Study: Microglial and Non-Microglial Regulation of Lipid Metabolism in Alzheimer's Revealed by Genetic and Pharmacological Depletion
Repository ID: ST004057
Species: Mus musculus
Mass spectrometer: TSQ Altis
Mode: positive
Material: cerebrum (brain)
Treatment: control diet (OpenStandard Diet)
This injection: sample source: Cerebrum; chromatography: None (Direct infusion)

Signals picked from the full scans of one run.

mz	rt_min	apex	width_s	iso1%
968.7	6.25	1.3e5	15	-
609.9	6.25	1.3e5	18	-
962.1	6.25	1.3e5	13	96
931.7	6.25	1.3e5	15	-
665.1	6.25	1.0e5	14	-
965.0	6.25	9.2e4	76	-
984.3	6.25	8.3e4	6	-
653.4	6.27	2.9e5	339	-
860.7	6.27	2.2e5	12	-
632.5	6.27	2.0e5	360	-
657.3	6.27	1.6e5	15	-
677.1	6.27	1.5e5	10	-
652.7	6.27	1.4e5	6	-
898.4	6.27	1.2e5	4	-
903.7	6.27	1.2e5	89	-
905.6	6.27	1.2e5	88	-
988.3	6.27	1.1e5	7	-
998.3	6.27	1.0e5	75	-
661.4	6.28	5.1e5	5	-
944.8	6.28	3.6e5	5	-
748.8	6.28	3.2e5	6	-
899.1	6.28	1.7e5	5	-
883.7	6.28	1.7e5	85	-
689.1	6.28	1.6e5	7	-
870.9	6.28	1.5e5	9	-
923.6	6.28	1.5e5	357	-
973.6	6.28	1.5e5	19	-
930.2	6.28	1.3e5	3	81
932.5	6.28	1.2e5	95	-
976.5	6.28	1.2e5	5	-
636.9	6.28	1.2e5	9	-
934.3	6.28	1.1e5	8	-
958.8	6.28	1.1e5	10	-
712.5	6.29	7.6e5	3	-
704.7	6.29	2.2e5	12	-
934.7	6.29	1.7e5	11	-
726.9	6.29	1.3e5	9	-
944.3	6.29	1.3e5	15	-
938.8	6.29	1.2e5	45	-
831.1	6.29	1.0e5	9	-
996.3	6.29	9.7e4	7	-
780.6	6.31	8.3e5	83	-
834.7	6.31	8.2e5	3	-
662.0	6.31	2.6e5	3	-
609.4	6.31	1.5e5	4	-
988.7	6.31	1.4e5	42	91
896.0	6.31	1.3e5	6	-
880.8	6.31	1.3e5	10	-
622.1	6.31	1.3e5	12	-
877.1	6.31	1.1e5	10	-
992.2	6.31	1.0e5	9	-
641.6	6.31	9.2e4	7	-
627.4	6.32	5.6e5	3	-
857.8	6.32	4.6e5	3	-
629.2	6.32	2.3e5	6	-
626.6	6.32	2.2e5	8	-
888.0	6.32	1.5e5	10	-
913.0	6.32	1.5e5	8	-
643.7	6.32	1.2e5	7	-
963.6	6.32	1.2e5	339	-
650.3	6.32	1.2e5	8	-
960.0	6.32	1.1e5	24	-
853.4	6.33	5.6e5	4	-
616.3	6.33	3.5e5	4	-
721.0	6.33	1.9e5	6	-
920.8	6.33	1.4e5	83	84
902.6	6.33	1.4e5	78	-
948.4	6.33	1.3e5	11	-
660.3	6.33	7.7e4	7	-
745.6	6.35	3.5e5	21	-
673.9	6.35	2.0e5	14	-
826.3	6.35	1.7e5	16	-
956.0	6.35	1.5e5	39	-
890.4	6.35	1.4e5	19	-
953.7	6.35	1.3e5	8	-
881.9	6.35	1.2e5	14	-
965.4	6.35	1.1e5	9	-
782.6	6.36	5.6e6	3	-
621.4	6.36	1.7e5	22	-
969.2	6.36	1.7e5	7	81
881.4	6.36	1.3e5	86	-
863.2	6.36	1.3e5	20	-
910.3	6.36	1.3e5	8	-
889.9	6.36	1.3e5	8	-
867.7	6.37	5.0e5	3	43
866.7	6.37	4.4e5	5	-
602.6	6.37	2.3e5	6	-
856.6	6.37	2.1e5	82	-
900.5	6.37	2.1e5	5	-
885.7	6.37	1.7e5	18	-
864.5	6.37	1.6e5	30	-
869.5	6.37	1.5e5	11	-
729.1	6.37	1.5e5	9	-
865.2	6.37	1.4e5	10	-
876.3	6.37	1.3e5	14	-
997.7	6.37	1.2e5	335	-
678.0	6.37	1.2e5	32	-
904.2	6.37	1.2e5	18	-
898.9	6.37	1.2e5	13	-
985.6	6.37	1.1e5	100	-
950.0	6.37	1.1e5	17	-
675.3	6.39	1.5e6	3	-
676.0	6.39	4.7e5	6	-
870.5	6.39	1.8e5	341	-
686.8	6.39	1.6e5	26	-
618.7	6.39	1.6e5	14	-
890.8	6.39	1.6e5	12	-
884.6	6.39	1.6e5	91	-
917.9	6.39	1.5e5	6	-
873.3	6.39	1.4e5	12	-
609.0	6.39	1.3e5	5	-
954.8	6.39	1.3e5	11	-
690.8	6.39	1.2e5	6	-
989.3	6.39	1.2e5	19	-
974.1	6.39	1.2e5	25	-
610.8	6.39	1.1e5	7	-
615.5	6.40	8.4e5	3	54
820.6	6.40	3.7e5	96	-
967.6	6.40	1.6e5	23	-
625.0	6.40	1.3e5	10	-
887.7	6.40	1.3e5	10	-
877.5	6.40	1.3e5	13	-
907.1	6.40	1.2e5	6	82
931.2	6.40	1.0e5	5	-
918.7	6.41	3.5e5	5	68
951.4	6.41	1.5e5	24	-
955.6	6.41	1.4e5	335	-
916.4	6.41	1.4e5	11	-
901.6	6.41	1.4e5	28	-
932.1	6.41	1.4e5	7	61
889.5	6.41	1.3e5	28	-
657.7	6.41	1.3e5	10	-
978.5	6.41	1.3e5	18	-
982.4	6.41	1.3e5	12	-
953.2	6.41	1.2e5	22	-
945.6	6.41	1.2e5	23	-
879.9	6.41	1.2e5	18	-
964.6	6.41	1.2e5	24	-
666.5	6.41	1.2e5	28	-
895.0	6.41	1.1e5	13	-
958.0	6.41	1.1e5	19	-
995.4	6.41	1.1e5	86	96
991.7	6.41	1.1e5	13	-
933.0	6.41	1.1e5	14	-
625.9	6.41	1.0e5	10	-
868.5	6.43	3.6e5	10	-
674.8	6.43	2.4e5	5	-
862.7	6.43	1.8e5	99	-
988.1	6.43	1.7e5	7	-
825.8	6.43	1.6e5	4	-
926.9	6.43	1.6e5	21	-
874.4	6.43	1.4e5	6	-
665.4	6.43	1.3e5	16	-
718.8	6.43	1.3e5	8	-
984.9	6.43	1.3e5	4	-
957.6	6.43	1.2e5	29	-
805.7	6.44	1.0e6	3	-
710.9	6.44	2.5e5	5	-
730.1	6.44	2.2e5	2	-
824.1	6.44	1.7e5	8	-
913.5	6.44	1.7e5	10	-
836.2	6.44	1.6e5	18	-
958.5	6.44	1.4e5	10	-
634.6	6.44	1.4e5	340	-
971.5	6.44	1.3e5	20	-
993.4	6.44	1.2e5	7	-
960.9	6.44	1.2e5	17	-
979.4	6.45	1.5e5	16	-
895.9	6.45	1.3e5	6	-
952.4	6.45	1.0e5	10	-
921.9	6.47	3.1e5	4	65
924.0	6.47	2.4e5	7	-
824.9	6.47	1.7e5	9	-
728.2	6.47	1.5e5	20	-
618.4	6.47	1.3e5	6	-
909.2	6.47	1.2e5	19	-
962.4	6.47	1.1e5	5	-
602.2	6.48	3.4e5	6	-
968.1	6.48	2.9e5	5	-
716.7	6.48	1.8e5	22	-
897.1	6.48	1.7e5	14	-
917.6	6.48	1.5e5	13	-
623.6	6.48	1.4e5	10	-
984.5	6.48	1.3e5	8	-
946.8	6.48	1.2e5	3	-
662.8	6.48	1.2e5	13	-
730.3	6.49	2.0e5	10	-
891.8	6.49	1.6e5	10	-
619.4	6.49	1.5e5	13	-
706.0	6.49	1.5e5	17	-
972.2	6.49	1.3e5	8	-
995.8	6.49	1.1e5	14	-
936.3	6.49	1.1e5	3	-
950.9	6.49	1.1e5	10	-
646.1	6.49	7.2e4	9	-
748.7	6.51	3.1e5	15	-
898.1	6.51	1.6e5	9	-
871.9	6.51	1.4e5	5	-
651.2	6.51	1.4e5	18	-
894.0	6.51	1.3e5	11	-
